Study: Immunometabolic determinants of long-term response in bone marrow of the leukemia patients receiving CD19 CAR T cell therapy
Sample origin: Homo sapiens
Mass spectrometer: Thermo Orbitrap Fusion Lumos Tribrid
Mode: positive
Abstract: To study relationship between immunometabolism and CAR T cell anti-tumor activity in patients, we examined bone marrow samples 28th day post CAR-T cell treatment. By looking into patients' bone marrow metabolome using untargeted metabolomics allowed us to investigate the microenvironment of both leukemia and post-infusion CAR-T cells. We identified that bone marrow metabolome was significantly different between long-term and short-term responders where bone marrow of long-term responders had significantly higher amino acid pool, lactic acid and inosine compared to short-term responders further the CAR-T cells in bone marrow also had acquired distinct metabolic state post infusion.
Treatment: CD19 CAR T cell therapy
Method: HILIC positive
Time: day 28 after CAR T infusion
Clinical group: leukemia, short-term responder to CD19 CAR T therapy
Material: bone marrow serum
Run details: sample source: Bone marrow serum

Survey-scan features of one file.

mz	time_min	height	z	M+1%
144.982	12.75	3.9e5	-	-
83.060	12.76	6.3e5	-	-
124.087	12.77	4.9e5	-	-
266.173	12.77	3.0e5	-	-
74.096	12.81	7.6e5	-	-
126.136	12.81	6.6e5	-	-
126.136	12.87	7.1e5	-	-
186.995	12.91	1.7e5	-	-
124.087	12.93	4.7e5	-	-
83.060	12.96	6.4e5	-	-
126.136	13.02	6.8e5	-	-
81.045	13.02	4.1e5	-	-
186.995	13.06	2.1e5	-	-
74.096	13.06	9.1e5	-	-
114.091	13.07	3.5e5	-	-
126.136	13.11	6.7e5	-	-
83.060	13.12	6.2e5	-	-
80.131	13.14	4.5e5	-	-
124.087	13.21	6.2e5	-	-
74.096	13.22	9.1e5	-	-
186.995	13.23	1.6e5	-	-
83.060	13.24	7.1e5	-	-
126.136	13.25	6.8e5	-	-
83.060	13.28	7.1e5	-	-
104.107	13.31	4.4e5	-	-
186.995	13.31	2.0e5	-	-
80.131	13.33	4.6e5	-	-
83.060	13.35	7.3e5	-	-
124.087	13.35	6.2e5	-	-
74.096	13.36	9.1e5	-	-
126.136	13.39	6.1e5	-	-
83.060	13.40	7.3e5	-	-
122.096	13.40	4.1e5	-	-
124.087	13.40	6.0e5	-	-
114.091	13.45	4.3e5	-	-
126.136	13.47	6.5e5	-	-
74.096	13.48	1.0e6	-	-
124.087	13.49	6.0e5	-	-
186.995	13.51	1.6e5	-	-
178.288	13.52	2.0e5	-	-
74.096	13.58	1.0e6	-	-
124.087	13.58	6.5e5	-	-
83.060	13.59	8.0e5	-	-
104.107	13.63	5.5e5	-	-
186.995	13.64	2.0e5	-	-
80.131	13.66	4.4e5	-	-
83.060	13.67	8.2e5	-	-
124.087	13.68	6.9e5	-	-
126.136	13.69	6.4e5	-	-
186.995	13.73	1.9e5	-	-
178.290	13.83	2.0e5	-	-
83.060	13.84	9.2e5	1	6
126.136	13.84	6.0e5	-	-
74.096	13.85	1.1e6	-	-
104.107	13.85	7.1e5	-	-
186.995	13.85	2.7e5	-	-
124.087	13.86	7.2e5	-	-
74.096	13.92	1.0e6	-	-
83.060	13.92	9.2e5	-	-
114.091	13.93	5.1e5	-	-
124.087	13.94	6.9e5	-	-
122.096	13.99	4.8e5	-	-
83.060	14.00	1.0e6	-	-
125.107	14.01	1.6e6	-	-
124.087	14.01	7.4e5	-	-
126.136	14.07	5.4e5	-	-
83.060	14.08	9.7e5	-	-
114.091	14.08	5.5e5	-	-
104.107	14.11	7.4e5	-	-
186.995	14.11	1.6e5	-	-
74.096	14.13	1.1e6	-	-
83.060	14.14	9.6e5	-	-
122.096	14.16	4.7e5	-	-
74.096	14.19	1.1e6	-	-
104.107	14.19	7.7e5	-	-
186.995	14.19	2.8e5	-	-
124.087	14.20	8.0e5	-	-
81.045	14.20	4.6e5	-	-
114.091	14.21	5.0e5	-	-
186.995	14.23	2.5e5	-	-
114.091	14.26	5.3e5	-	-
74.096	14.29	1.1e6	-	-
124.087	14.30	8.1e5	-	-
122.096	14.31	5.5e5	-	-
97.076	14.31	3.0e5	-	-
74.096	14.32	9.9e5	-	-
186.995	14.35	2.3e5	-	-
104.107	14.36	8.8e5	-	-
268.998	14.36	5.2e5	-	-
228.020	14.38	4.2e5	-	-
114.091	14.41	5.8e5	-	-
178.290	14.42	2.4e5	-	-
83.060	14.45	1.1e6	-	-
114.091	14.46	6.7e5	1	9
74.096	14.48	1.1e6	-	-
186.995	14.48	2.2e5	-	-
202.217	14.49	2.4e5	-	-
226.180	14.50	9.2e5	-	-
109.101	14.50	1.9e5	-	-
83.060	14.51	1.1e6	-	-
124.087	14.51	8.2e5	-	-
80.131	14.54	3.6e5	-	-
265.156	14.54	1.5e5	-	-
126.136	14.55	5.6e5	-	-
124.087	14.60	8.9e5	-	-
122.096	14.61	6.4e5	-	-
74.096	14.62	1.1e6	-	-
186.995	14.62	1.5e5	-	-
83.060	14.63	1.1e6	-	-
114.091	14.64	6.9e5	-	-
83.060	14.67	1.1e6	-	-
178.290	14.68	2.0e5	-	-
114.091	14.71	5.8e5	-	-
198.185	14.71	1.7e5	-	-
74.096	14.72	1.1e6	-	-
247.167	14.75	2.4e5	-	-
124.087	14.76	8.7e5	-	-
533.255	14.76	5.4e5	-	-
352.321	14.77	3.4e5	-	-
178.288	14.77	1.9e5	-	-
114.091	14.78	7.7e5	-	-
270.103	14.78	5.8e5	1	8
276.196	14.78	2.0e5	-	-
210.009	14.78	1.6e5	-	-
280.137	14.82	4.5e5	-	-
104.107	14.83	7.2e5	-	-
74.096	14.84	1.0e6	-	-
83.060	14.85	1.2e6	-	-
74.096	14.90	1.2e6	-	-
532.251	14.91	1.5e6	-	-
253.105	14.91	5.7e5	-	-
124.087	14.94	9.3e5	-	-
220.133	14.94	3.5e5	-	-
83.060	14.95	1.3e6	-	-
74.096	14.95	1.1e6	-	-
490.280	14.95	3.6e5	-	-
338.157	14.95	2.7e5	-	-
288.253	14.96	1.1e6	-	-
209.154	14.96	3.2e5	-	-
285.094	14.96	8.8e5	-	-
380.168	14.96	4.0e5	-	-
400.254	14.96	3.2e5	-	-
